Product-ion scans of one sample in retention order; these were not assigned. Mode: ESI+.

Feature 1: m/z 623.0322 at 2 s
strong (>30%): 331.951 393.974 413.976 455.985 477.992 540.005 558.016 623.032
medium (5-30%): 159.075 204.989 205.978 250.962 270.974 329.950 331.005 331.987 349.964 362.816 415.975 476.004 478.978 621.449

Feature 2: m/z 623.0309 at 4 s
strong (>30%): 455.990 475.990 477.991 540.007 558.015 623.028
medium (5-30%): 99.994 162.143 168.008 245.943 289.946 331.951 334.943 351.958 392.002 393.971 433.972 457.988 476.817 477.006 520.015 541.998

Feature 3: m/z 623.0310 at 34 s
strong (>30%): 540.004 623.035
medium (5-30%): 125.992 225.963 233.064 267.940 289.942 290.924 297.774 352.963 353.962 373.964 393.969 414.056 415.974 455.987 475.997 477.984 539.024 541.009 558.009 559.027

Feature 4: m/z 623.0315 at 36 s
strong (>30%): 351.956 475.988 477.996 540.007 558.014 623.036
medium (5-30%): 255.000 270.974 289.942 310.923 331.951 352.940 353.961 373.960 393.964 407.955 411.978 413.979 455.997 478.090 541.007 602.010

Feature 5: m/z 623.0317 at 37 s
strong (>30%): 393.972 413.977 415.974 477.997 540.003 558.016 623.030
medium (5-30%): 125.990 185.958 285.946 289.935 291.939 333.960 353.961 373.972 411.987 414.979 475.990 477.942 559.022 606.878 610.276

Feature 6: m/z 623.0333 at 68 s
strong (>30%): 331.954 475.993 477.988 540.007 623.028
medium (5-30%): 146.984 265.019 270.932 289.941 291.986 292.943 351.957 413.976 415.971 452.828 455.991 457.983 498.971 541.013 546.335 558.023 621.514

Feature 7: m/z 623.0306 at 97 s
strong (>30%): 477.988 540.006 623.031
medium (5-30%): 269.938 270.978 271.999 289.938 290.008 291.951 292.921 309.946 333.949 354.937 414.958 415.978 455.986 456.044 469.170 476.004 491.484 541.006 558.011

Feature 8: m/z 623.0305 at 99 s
strong (>30%): 331.951 393.973 455.988 457.982 540.002 623.035
medium (5-30%): 248.980 269.990 290.926 307.745 333.938 354.415 361.005 405.025 415.972 455.900 477.990 492.841 538.021 540.081 541.008 558.022

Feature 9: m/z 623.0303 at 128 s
strong (>30%): 274.938 455.985 477.991 540.002 541.001 558.020 623.029
medium (5-30%): 126.996 185.949 290.929 292.920 329.954 353.954 392.017 413.849 413.985 415.961 475.998 478.977 515.775 515.978 559.013

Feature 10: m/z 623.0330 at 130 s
strong (>30%): 331.953 415.969 455.986 477.992 540.006 558.007 623.029
medium (5-30%): 168.025 206.977 210.141 247.998 267.962 312.931 351.954 353.957 371.960 393.963 416.958 457.008 478.055 478.977 541.014

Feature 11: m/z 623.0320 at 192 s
strong (>30%): 413.985 415.968 455.987 477.996 540.008 558.017 623.032
medium (5-30%): 136.079 197.801 217.081 290.926 321.053 336.107 445.007 447.240 474.168 540.064 540.990 560.010 586.374 620.785 621.508

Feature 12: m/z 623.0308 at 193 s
strong (>30%): 415.974 540.001 558.010 623.031
medium (5-30%): 167.997 179.123 188.015 227.104 242.043 246.002 248.979 333.946 335.146 351.961 393.971 455.981 457.978 475.986 476.249 539.139 541.016 620.984

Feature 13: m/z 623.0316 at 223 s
strong (>30%): 477.990 540.004 623.031
medium (5-30%): 191.091 200.081 268.923 329.969 349.964 373.964 393.964 394.992 401.827 413.982 415.967 429.030 442.172 455.982 456.016 457.989 475.986 479.033 541.014

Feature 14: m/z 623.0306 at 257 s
strong (>30%): 477.986 540.003 558.018 623.032
medium (5-30%): 177.085 191.967 250.972 268.928 269.934 274.935 283.903 290.934 363.149 391.975 393.972 403.043 415.982 416.957 455.987 475.991 478.987 541.014

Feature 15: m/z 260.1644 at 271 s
strong (>30%): 130.067 159.069 184.076 198.087
medium (5-30%): 82.999 98.976 120.042 130.997 158.065 160.076 161.072 170.062 172.074 173.079 175.063 185.083 199.099 212.105 242.155 243.157 244.163 260.164

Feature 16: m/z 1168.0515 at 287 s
strong (>30%): 247.050
medium (5-30%): 80.945 248.050 251.076 265.052 277.111 309.124 407.955 902.059 943.998 944.984 949.258 950.692 971.026 973.046
weak (<5%): 432.218 648.937 824.596 873.465 894.510 928.998 1050.874

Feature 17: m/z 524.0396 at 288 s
strong (>30%): 293.090 361.085 389.077
medium (5-30%): 127.094 144.063 205.074 233.069 266.802 273.071 285.065 301.061 312.053 319.073 329.051 329.197 336.173 346.081 362.090 366.015 390.074 522.078 524.032

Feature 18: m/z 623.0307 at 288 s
strong (>30%): 351.956 393.971 413.977 415.975 455.986 475.990 478.981 540.006 623.032
medium (5-30%): 105.983 125.996 206.903 211.125 247.044 265.952 353.960 362.854 397.182 412.024 458.991 477.993 558.014

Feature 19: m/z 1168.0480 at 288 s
strong (>30%): 247.047
medium (5-30%): 47.999 80.954 244.816 247.117 248.051 249.312 265.055 269.030 293.958 414.926 517.185 567.164 622.064 786.967 830.079 835.638 843.904 873.940 875.998 943.983 999.081

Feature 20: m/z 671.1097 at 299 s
strong (>30%): 246.002 347.050
medium (5-30%): 104.113 247.086 257.068 269.071 348.052 349.050
weak (<5%): 94.068 142.947 168.015 172.105 243.052 284.684 298.079 303.055 304.062 339.791 345.978 358.235 366.114 484.982

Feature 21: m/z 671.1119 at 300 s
strong (>30%): 347.050
medium (5-30%): 240.284 246.002 247.000 303.063 325.084 328.963 344.021 348.054 349.045 350.057 540.137 655.924
weak (<5%): 178.097 235.089 270.082 321.196 332.147 450.720 524.029 579.128 632.025

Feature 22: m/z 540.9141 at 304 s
strong (>30%): 153.000 352.948 354.945 379.033 381.030 540.913
medium (5-30%): 182.074 200.954 202.954 203.962 210.068 211.073 352.027 353.946 355.951 380.039 382.034 383.037 442.924 444.918 445.931 538.914

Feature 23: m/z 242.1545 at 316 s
strong (>30%): 159.069 168.081 172.074 184.075
medium (5-30%): 48.904 92.066 116.057 117.051 123.846 128.051 130.067 132.930 158.061 164.053 181.097 182.126 183.068 184.108 185.081 198.095 199.102 242.153

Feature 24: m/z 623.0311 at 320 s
strong (>30%): 331.951 477.993 540.010 623.030
medium (5-30%): 125.992 149.018 250.941 287.947 303.371 335.281 350.954 372.954 374.992 414.955 415.954 416.954 423.870 455.989 479.006 541.003 558.010 602.025

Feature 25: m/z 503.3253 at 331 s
strong (>30%): 244.169 260.165
medium (5-30%): 129.056 159.070 181.946 189.170 208.267 210.072 227.286 227.991 234.006 242.154 243.158 245.175 246.174 261.168 317.194 355.074 365.157 411.173 412.820 415.287

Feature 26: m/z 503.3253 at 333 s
strong (>30%): 244.170 260.166
medium (5-30%): 105.115 113.070 168.017 172.074 188.965 227.091 242.155 245.173 247.783 253.188 260.202 261.076 261.168 282.161 303.004 311.190 395.109 401.158 405.217 409.162

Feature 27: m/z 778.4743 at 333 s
strong (>30%): 260.165 261.168
medium (5-30%): 68.019 184.016 227.945 228.946 230.863 234.952 258.072 259.944 367.195 438.219 468.873 517.081 566.810 576.806 612.985 645.231 656.270 687.034 694.003 694.997

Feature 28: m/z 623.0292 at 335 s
strong (>30%): 477.986 540.000 558.023 621.417 623.028
medium (5-30%): 107.050 124.118 125.996 138.018 204.970 205.055 246.992 303.956 307.080 311.941 333.952 352.024 413.979 455.990 459.034 540.105 541.001

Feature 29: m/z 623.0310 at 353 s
strong (>30%): 477.990 540.004 623.033
medium (5-30%): 81.072 145.048 234.121 249.987 267.946 268.923 289.946 310.993 351.945 354.939 391.974 393.969 394.205 434.968 455.982 474.004 541.013 542.009 558.012

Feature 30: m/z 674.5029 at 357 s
strong (>30%): 289.004 333.994 341.210 359.216
medium (5-30%): 115.076 152.994 235.959 258.088 287.016 290.001 297.325 301.011 306.986 308.042 318.218 319.226 342.215 352.001 359.082 360.222 548.307 604.862

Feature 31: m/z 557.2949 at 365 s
strong (>30%): 270.186 271.189 286.181 557.291
medium (5-30%): 162.073 168.010 182.972 187.054 188.072 223.089 224.090 258.149 269.173 287.182 299.309 335.240 411.230 412.287 413.248 421.108 496.940 506.375

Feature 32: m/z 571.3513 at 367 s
strong (>30%): 286.181 287.184
medium (5-30%): 83.048 129.067 170.129 183.071 196.095 205.058 285.869 288.181 289.998 437.193 438.197
weak (<5%): 133.084 156.081 203.027 285.691 385.188 393.319 413.058 434.963 482.224

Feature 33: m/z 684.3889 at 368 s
strong (>30%): 270.186
medium (5-30%): 268.171 270.224 271.190 437.193
weak (<5%): 128.060 187.141 198.090 199.101 215.179 217.120 266.715 269.170 274.178 275.179 286.172 393.310 474.732 481.949 489.840 594.988 622.025

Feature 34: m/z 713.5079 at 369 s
strong (>30%): 299.307
medium (5-30%): 191.121 212.218 280.259 282.282 283.281 296.198 297.199 299.185 300.309 313.044 437.189
weak (<5%): 117.090 140.179 172.831 297.290 298.175 301.313 437.030 476.101 535.936 657.105

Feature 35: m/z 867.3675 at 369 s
strong (>30%): 453.169
medium (5-30%): 120.087 173.092 287.191 355.160 369.660 391.172 396.007 411.129 437.191 437.250 451.307 454.169 455.168 456.155 479.203 538.968 604.476 677.785 776.297 793.914 821.528

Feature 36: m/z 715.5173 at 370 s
strong (>30%): 299.305
medium (5-30%): 117.090 175.139 234.188 239.240 254.778 280.256 282.280 285.150 297.295 299.344 300.305 301.317 335.207 424.189 437.192 438.194 576.522 577.517 620.998 641.162 673.063

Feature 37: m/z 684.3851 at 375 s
strong (>30%): 270.186 272.201
medium (5-30%): 105.072 111.079 136.061 158.039 213.198 215.121 239.092 263.068 271.188 271.223 273.197 282.190 311.133 315.895 359.228 381.160 453.107 611.342 616.997 649.048

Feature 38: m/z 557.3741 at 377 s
strong (>30%): 270.185 272.201 273.205 288.195
medium (5-30%): 140.959 269.119 271.188 272.245 284.200 286.180 288.305 289.202 290.207 292.163
weak (<5%): 80.066 120.971 159.065 184.083 218.178 271.128 287.180 395.192

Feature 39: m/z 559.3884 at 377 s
strong (>30%): 270.185 272.201 288.195
medium (5-30%): 271.191 273.205 289.200 290.201 292.168
weak (<5%): 69.057 154.194 185.083 188.995 201.978 211.203 215.019 224.802 242.278 243.059 272.823 293.173 376.132 485.026

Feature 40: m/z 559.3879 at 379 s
strong (>30%): 270.185 272.202 288.196
medium (5-30%): 162.128 166.098 271.188 273.204 287.920 289.198 292.174
weak (<5%): 53.084 181.006 184.079 185.919 186.921 221.009 246.158 276.963 301.021 357.229 363.665 497.224

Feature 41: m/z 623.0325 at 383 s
strong (>30%): 413.972 477.992 540.005 545.300 558.012 559.028 623.025
medium (5-30%): 113.915 129.108 150.065 210.923 230.051 230.926 290.922 326.336 331.959 332.933 341.243 361.047 365.149 393.970 601.367

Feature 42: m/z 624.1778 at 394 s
strong (>30%): 622.027
medium (5-30%): 367.034 410.052 477.984 540.007 622.104 624.182
weak (<5%): 204.969 225.933 239.004 269.935 282.024 284.194 297.205 311.260 349.026 351.088 351.963 479.010 494.139 507.126 520.180

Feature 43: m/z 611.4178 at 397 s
strong (>30%): 298.216 314.209 315.217
medium (5-30%): 95.087 168.012 261.163 278.025 282.281 296.205 299.214 300.204 312.204 314.259 316.239 349.028 420.990 465.041 489.145 505.243 520.286 531.793 609.192

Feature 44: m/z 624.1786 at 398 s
strong (>30%): 622.029
medium (5-30%): 125.987 263.047 274.938 311.944 314.210 349.025 367.042 378.056 393.972 410.049 410.093 507.180 517.180 524.085 540.007 558.003 624.182
weak (<5%): 244.872 269.994 306.032 413.979

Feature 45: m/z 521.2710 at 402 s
strong (>30%): 351.139 379.168
medium (5-30%): 99.047 104.990 149.020 187.068 205.082 206.092 215.066 233.112 247.095 249.008 305.122 316.189 351.190 352.147 353.140 354.385 381.172 382.322 395.722 514.444

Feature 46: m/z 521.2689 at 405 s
strong (>30%): 351.140 379.169
medium (5-30%): 70.002 104.995 120.070 133.066 149.023 170.018 205.082 212.097 215.106 233.109 258.140 294.211 336.206 351.189 352.141 354.145 368.129 372.283 405.145 521.273

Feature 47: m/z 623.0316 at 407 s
strong (>30%): 455.981 476.001 477.991 540.002 558.021 623.033
medium (5-30%): 211.093 248.988 264.266 282.285 298.212 312.229 364.314 367.040 367.992 380.292 393.188 415.976 416.956 541.334 583.298 621.381

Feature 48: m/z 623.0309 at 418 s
strong (>30%): 289.947 310.308 311.318 327.336 328.340 393.973 477.987 540.007 559.004 623.026
medium (5-30%): 121.072 256.271 291.942 329.233 329.956 353.960 411.177 455.988 476.995 478.551 508.972 620.875

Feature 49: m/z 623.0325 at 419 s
strong (>30%): 327.338 475.985 477.990 540.007 623.033
medium (5-30%): 164.932 184.073 209.004 212.102 244.931 310.999 319.222 328.341 350.939 351.959 393.973 397.000 457.979 514.972 541.010 558.013 559.028

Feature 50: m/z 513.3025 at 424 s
strong (>30%): 343.172 367.244 368.250 513.302
medium (5-30%): 57.023 127.038 129.108 139.115 179.107 183.114 184.073 187.059 197.113 198.123 211.130 211.165 228.985 329.160 349.232 357.184 384.166 469.850

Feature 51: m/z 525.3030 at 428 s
strong (>30%): 329.155 379.244 525.302
medium (5-30%): 132.036 145.029 162.990 169.046 183.098 184.104 185.107 187.062 212.097 242.294 286.193 294.821 330.161 337.252 357.190 368.041 381.246 464.004 523.237

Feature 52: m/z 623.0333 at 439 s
strong (>30%): 331.953 393.153 393.958 413.969 477.978 540.004 541.003 623.028
medium (5-30%): 107.089 184.075 186.959 269.938 315.144 321.303 383.010 412.020 415.988 455.996 476.004 558.019 566.573 600.918

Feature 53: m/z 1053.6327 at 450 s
strong (>30%): 549.302
medium (5-30%): 104.107 379.177 546.355 550.304 551.307 555.310
weak (<5%): 167.140 189.104 234.106 307.731 359.277 369.270 480.893 527.316 545.289 546.270 547.307 549.419 562.346 701.168 1051.602

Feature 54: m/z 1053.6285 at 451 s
strong (>30%): 549.301
medium (5-30%): 379.171 550.307 551.312
weak (<5%): 129.058 189.075 271.122 341.195 352.150 359.277 411.282 527.321 541.787 543.171 543.286 548.365 552.306 554.108 565.315 577.503 588.306 953.507

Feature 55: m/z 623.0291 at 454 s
strong (>30%): 540.010 623.031
medium (5-30%): 97.045 125.997 169.011 247.170 268.161 275.034 289.945 309.949 319.235 320.215 343.417 373.980 393.981 423.109 427.964 477.989 558.013 598.669 620.488 621.395

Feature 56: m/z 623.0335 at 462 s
strong (>30%): 125.993 477.982 540.007 558.024 620.445 623.032
medium (5-30%): 46.064 126.083 189.126 241.944 251.073 266.267 283.036 287.953 298.883 329.965 447.405 455.990 476.995 479.012 542.004 621.417

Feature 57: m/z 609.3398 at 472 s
strong (>30%): 609.340
medium (5-30%): 88.050 111.106 139.155 177.125 184.077 201.013 265.259 282.134 311.148 345.235 364.834 365.270 369.341 378.267 379.168 380.206 505.820 562.078 565.424 575.332 606.383

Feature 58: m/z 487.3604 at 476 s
strong (>30%): 487.361
medium (5-30%): 89.064 125.043 151.012 184.070 189.093 227.088 245.146 260.165 296.191 311.108 321.228 334.127 336.989 338.206 356.254 362.370 392.084 405.733 445.246 465.338 472.016

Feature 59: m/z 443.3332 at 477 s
strong (>30%): 443.333
medium (5-30%): 107.087 126.982 163.943 184.073 204.094 211.131 212.992 233.112 242.170 283.260 335.173 340.320 341.192 341.327 357.246 359.048 370.272 400.203 440.064 441.208 441.454

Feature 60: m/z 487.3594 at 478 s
strong (>30%): 487.359
medium (5-30%): 149.032 153.056 174.999 200.101 209.125 274.273 286.188 296.201 305.848 316.122 330.319 333.986 337.201 338.209 364.249 373.338 377.154 395.070 400.298 412.044 422.381

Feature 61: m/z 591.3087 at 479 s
strong (>30%): 421.181
medium (5-30%): 81.067 147.009 169.044 184.067 188.105 202.806 215.100 221.790 254.004 261.166 280.923 311.301 314.199 355.152 379.172 380.171 422.186 473.286 589.385 589.430 591.309

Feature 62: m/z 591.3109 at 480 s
strong (>30%): 421.179
medium (5-30%): 102.974 104.993 105.080 111.119 137.131 146.998 183.054 215.101 218.993 221.083 241.092 269.028 270.857 311.242 317.130 339.109 422.181 422.271 423.186 548.750 591.314

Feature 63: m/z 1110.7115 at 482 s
strong (>30%): 189.078 569.327
medium (5-30%): 112.058 129.056 171.065 190.083 343.218 377.174 529.342 564.370 566.369 567.319 569.407 570.329 718.268 864.477 1003.240
weak (<5%): 138.170 311.249 337.271 569.860 771.569

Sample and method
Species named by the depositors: Homo sapiens
Mass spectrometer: maXis
Preparation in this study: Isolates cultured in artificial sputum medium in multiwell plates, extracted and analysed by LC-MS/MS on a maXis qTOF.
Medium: artificial sputum medium
Material: culture
Data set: CF Strains ASM Media
Repository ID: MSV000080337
